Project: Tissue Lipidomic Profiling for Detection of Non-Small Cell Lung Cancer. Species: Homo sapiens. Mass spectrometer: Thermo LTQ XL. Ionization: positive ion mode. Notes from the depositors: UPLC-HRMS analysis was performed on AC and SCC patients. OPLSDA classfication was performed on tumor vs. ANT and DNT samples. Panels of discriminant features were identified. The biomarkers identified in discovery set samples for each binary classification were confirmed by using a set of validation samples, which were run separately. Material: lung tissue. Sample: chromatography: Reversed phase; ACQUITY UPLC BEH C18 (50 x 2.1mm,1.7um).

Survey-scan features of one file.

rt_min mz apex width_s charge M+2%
12.13 792.6681 7.9e5 35 - -
12.13 733.5560 7.8e5 15 - -
12.16 453.3250 1.0e6 79 - -
12.16 128.0621 7.2e5 19 - -
12.16 552.5066 7.1e5 13 - -
12.16 165.8912 5.6e5 9 - -
12.18 521.5119 1.8e6 45 - -
12.18 834.5968 1.1e6 8 - -
12.18 757.6223 7.4e5 34 - -
12.18 692.5214 7.3e5 18 - -
12.18 256.2632 6.9e5 12 - -
12.18 236.1488 5.3e5 15 - -
12.20 361.2732 6.1e6 26 1 -
12.20 102.0917 4.9e6 12 - -
12.20 685.5039 2.7e6 37 - -
12.20 269.2260 1.5e6 29 - -
12.20 789.5439 1.5e6 43 - -
12.20 604.6024 1.3e6 24 - -
12.20 840.7011 1.3e6 21 - -
12.20 165.6404 1.1e6 22 - -
12.20 288.2401 8.5e5 25 - -
12.20 171.1490 7.9e5 9 - -
12.20 386.3530 7.7e5 38 - -
12.20 280.2632 7.5e5 14 - -
12.20 540.5345 7.4e5 9 - -
12.22 627.5337 6.2e6 32 - -
12.22 802.6616 2.1e6 26 - -
12.22 646.6119 1.5e6 17 1 -
12.22 203.1793 1.1e6 19 - -
12.22 660.5551 1.0e6 41 - -
12.22 340.3484 1.0e6 45 - -
12.22 671.5600 8.4e5 27 - -
12.22 388.3933 8.3e5 56 - -
12.22 270.2295 7.3e5 12 - -
12.22 358.3677 7.3e5 38 - -
12.22 662.1022 7.0e5 16 - -
12.22 606.5785 6.6e5 49 - -
12.22 848.6140 6.5e5 8 - -
12.22 612.5923 6.1e5 17 - -
12.24 577.5184 3.7e6 33 - -
12.24 662.6302 1.9e6 24 - -
12.24 794.5662 1.9e6 30 - -
12.24 690.2443 1.3e6 43 - -
12.24 279.1589 9.9e5 41 - -
12.24 785.6189 8.4e5 21 - -
12.24 391.2839 5.9e5 18 - -
12.26 287.2365 3.6e6 27 - -
12.26 318.3002 1.4e6 61 - -
12.26 896.6359 1.3e6 36 - -
12.26 859.7153 1.1e6 6 - -
12.26 264.2683 8.0e5 55 - -
12.26 676.5869 7.8e5 33 - -
12.26 709.5167 7.5e5 10 - -
12.26 766.5383 6.2e5 12 - -
12.28 551.5031 1.5e6 36 - -
12.28 670.5358 1.4e6 29 - -
12.28 619.5179 1.3e6 32 - -
12.28 314.2769 1.0e6 37 - -
12.28 694.5449 8.7e5 33 - -
12.28 854.6680 7.2e5 13 - -
12.28 749.5725 5.8e5 14 - -
12.31 680.4793 3.8e6 60 - -
12.31 578.5221 1.6e6 39 - -
12.31 838.5575 9.9e5 25 - -
12.31 687.5733 7.4e5 24 - -
12.31 622.6122 6.6e5 12 - -
12.31 815.5630 6.5e5 45 - -
12.31 291.2163 4.1e5 9 - -
12.33 809.6524 1.2e6 48 - -
12.33 813.5454 1.1e6 39 - -
12.33 634.5397 8.9e5 26 - -
12.33 321.3149 7.9e5 32 - -
12.33 341.3158 4.5e5 8 - -
12.35 339.3448 6.3e6 64 - -
12.35 902.6989 2.7e6 29 1 -
12.35 641.5854 1.1e6 28 - -
12.35 618.5818 7.9e5 32 - -
12.35 269.2109 7.3e5 14 - -
12.35 749.5330 6.0e5 17 - -
12.37 313.2733 3.2e6 38 - -
12.37 633.4851 2.7e6 37 1 -
12.37 777.6476 1.9e6 16 - -
12.37 795.5711 1.0e6 17 - -
12.37 662.6188 9.0e5 8 - -
12.37 595.5290 8.8e5 21 - -
12.37 727.5438 8.8e5 43 - -
12.37 279.2315 4.9e5 14 - -
12.39 784.6140 4.8e6 28 - -
12.39 552.5711 2.3e6 25 - -
12.39 340.2927 1.3e6 38 - -
12.39 366.1392 1.2e6 33 - -
12.39 758.6497 8.4e5 23 - -
12.39 772.5263 6.6e5 46 - -
12.41 122.0813 5.3e6 53 - -
12.41 452.3214 3.6e6 101 - -
12.41 756.5503 2.9e6 61 - -
12.41 693.5425 1.5e6 33 - -
12.41 114.0915 1.3e6 110 - -
12.41 290.2687 8.4e5 40 - -
12.41 743.5758 7.9e5 23 - -
